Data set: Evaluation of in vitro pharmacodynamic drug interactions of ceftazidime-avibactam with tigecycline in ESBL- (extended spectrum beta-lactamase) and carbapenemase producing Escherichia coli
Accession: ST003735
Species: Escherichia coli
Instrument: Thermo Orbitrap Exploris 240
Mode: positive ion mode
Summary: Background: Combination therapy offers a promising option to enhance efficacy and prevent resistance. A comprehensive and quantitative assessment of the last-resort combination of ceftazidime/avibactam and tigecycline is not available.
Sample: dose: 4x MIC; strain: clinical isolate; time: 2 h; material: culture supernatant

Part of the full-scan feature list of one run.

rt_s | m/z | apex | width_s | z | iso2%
326 | 577.3369 | 1.0e6 | 9 | 1 | -
327 | 629.3859 | 2.6e6 | 8 | 1 | -
327 | 182.0922 | 1.8e6 | 9 | - | -
327 | 587.3754 | 8.1e5 | 13 | - | -
327 | 695.3963 | 6.6e5 | 7 | - | -
327 | 539.3546 | 5.8e5 | 7 | - | -
328 | 69.0697 | 7.7e6 | 6 | 1 | 4
328 | 657.3784 | 6.9e6 | 7 | 1 | 7
328 | 92.1101 | 5.0e6 | 7 | - | -
328 | 546.3490 | 4.4e6 | 13 | 1 | -
328 | 673.3523 | 3.5e6 | 7 | 1 | 18
328 | 209.1032 | 3.5e6 | 23 | - | -
328 | 437.2367 | 1.5e6 | 10 | 1 | -
328 | 319.1992 | 1.3e6 | 9 | - | -
328 | 197.1283 | 1.2e6 | 23 | - | -
328 | 350.1473 | 1.2e6 | 8 | - | -
328 | 379.2054 | 7.7e5 | 31 | - | -
328 | 284.1714 | 6.6e5 | 12 | - | -
328 | 433.2767 | 6.2e5 | 5 | - | -
328 | 366.2133 | 6.2e5 | 5 | - | -
328 | 603.3703 | 6.1e5 | 8 | 1 | -
328 | 649.4123 | 5.9e5 | 11 | - | -
329 | 164.0705 | 5.9e6 | 11 | 1 | -
329 | 72.0806 | 3.1e6 | 16 | - | -
329 | 429.2704 | 3.0e6 | 22 | - | -
329 | 116.0817 | 2.7e6 | 7 | - | -
329 | 453.2106 | 2.7e6 | 10 | 1 | -
329 | 566.3212 | 2.4e6 | 7 | 1 | -
329 | 384.1586 | 2.4e6 | 9 | 1 | -
329 | 156.0420 | 2.2e6 | 13 | - | -
329 | 612.3591 | 1.6e6 | 8 | 1 | -
329 | 634.3436 | 1.3e6 | 12 | - | -
329 | 457.2633 | 9.7e5 | 7 | - | -
329 | 667.3684 | 8.5e5 | 8 | - | -
329 | 215.1318 | 7.4e5 | 18 | - | -
330 | 677.4070 | 1.5e6 | 9 | 1 | -
330 | 288.1915 | 1.0e6 | 9 | - | -
330 | 84.0806 | 7.7e5 | 7 | - | -
330 | 297.1554 | 7.3e5 | 26 | - | -
330 | 596.3760 | 7.0e5 | 13 | - | -
331 | 398.1685 | 6.7e5 | 12 | - | -
332 | 233.1607 | 5.1e6 | 7 | 1 | -
332 | 361.2160 | 1.2e6 | 9 | - | -
332 | 226.1491 | 9.5e5 | 11 | - | -
333 | 209.1284 | 6.2e6 | 12 | 1 | -
333 | 221.0919 | 1.4e6 | 11 | - | -
333 | 226.1475 | 1.3e6 | 12 | - | -
333 | 574.3440 | 7.5e5 | 7 | 1 | -
334 | 394.1971 | 2.0e6 | 7 | 1 | -
334 | 640.4019 | 1.4e6 | 11 | 1 | -
334 | 585.3601 | 1.2e6 | 7 | 1 | -
334 | 86.0981 | 7.7e5 | 7 | - | -
334 | 603.3495 | 5.8e5 | 11 | - | -
336 | 227.1520 | 1.7e6 | 10 | - | -
336 | 343.2338 | 1.7e6 | 8 | 1 | -
336 | 159.0763 | 1.2e6 | 7 | - | -
336 | 575.3214 | 1.2e6 | 9 | 1 | -
336 | 74.0599 | 1.1e6 | 27 | - | -
336 | 588.3019 | 1.0e6 | 10 | 1 | -
336 | 444.2126 | 6.2e6 | 8 | 1 | 4
336 | 212.1393 | 2.1e6 | 8 | 1 | -
336 | 669.3597 | 1.1e6 | 7 | 1 | -
336 | 322.1760 | 8.7e5 | 7 | - | -
336 | 118.0827 | 7.3e5 | 9 | - | -
336 | 274.1872 | 6.7e5 | 7 | - | -
337 | 215.1322 | 1.0e6 | 13 | - | -
338 | 596.3395 | 2.2e6 | 11 | 1 | -
339 | 344.1926 | 1.1e6 | 7 | - | -
339 | 182.0811 | 9.8e5 | 10 | - | -
339 | 521.2603 | 8.5e5 | 7 | 1 | -
339 | 589.3226 | 8.3e5 | 6 | 1 | -
339 | 644.3316 | 8.2e5 | 7 | 1 | -
339 | 296.1623 | 7.3e5 | 9 | - | -
339 | 209.0918 | 5.9e5 | 29 | - | -
340 | 408.2126 | 9.6e5 | 10 | 1 | -
342 | 118.0686 | 5.8e5 | 16 | - | -
343 | 452.2500 | 3.7e6 | 7 | 1 | -
343 | 358.1606 | 1.3e6 | 12 | 1 | -
344 | 488.3185 | 2.4e6 | 9 | 1 | -
344 | 255.1583 | 1.1e6 | 7 | - | -
345 | 216.1358 | 2.2e6 | 8 | - | -
346 | 227.1024 | 5.3e6 | 14 | 1 | -
346 | 378.2021 | 3.7e6 | 29 | - | -
347 | 72.0806 | 2.2e6 | 5 | - | -
347 | 454.2657 | 8.4e5 | 11 | 1 | -
347 | 119.0831 | 7.6e5 | 18 | - | -
347 | 132.1053 | 6.8e5 | 7 | - | -
348 | 70.0650 | 7.4e6 | 10 | 1 | -
348 | 377.1850 | 2.2e6 | 8 | 1 | -
349 | 314.2184 | 4.9e6 | 9 | 1 | -
349 | 431.2974 | 3.1e6 | 8 | 1 | -
349 | 215.1806 | 2.1e6 | 8 | - | -
349 | 118.0891 | 1.6e6 | 10 | - | -
349 | 577.2973 | 1.4e6 | 10 | 1 | -
350 | 546.3491 | 4.4e6 | 16 | 1 | 6
350 | 215.0947 | 2.1e6 | 4 | - | -
350 | 215.1278 | 1.9e6 | 8 | 1 | -
350 | 70.0638 | 5.1e6 | 11 | 1 | -
350 | 237.1234 | 4.3e6 | 11 | 1 | -
350 | 340.1840 | 1.3e6 | 7 | - | -
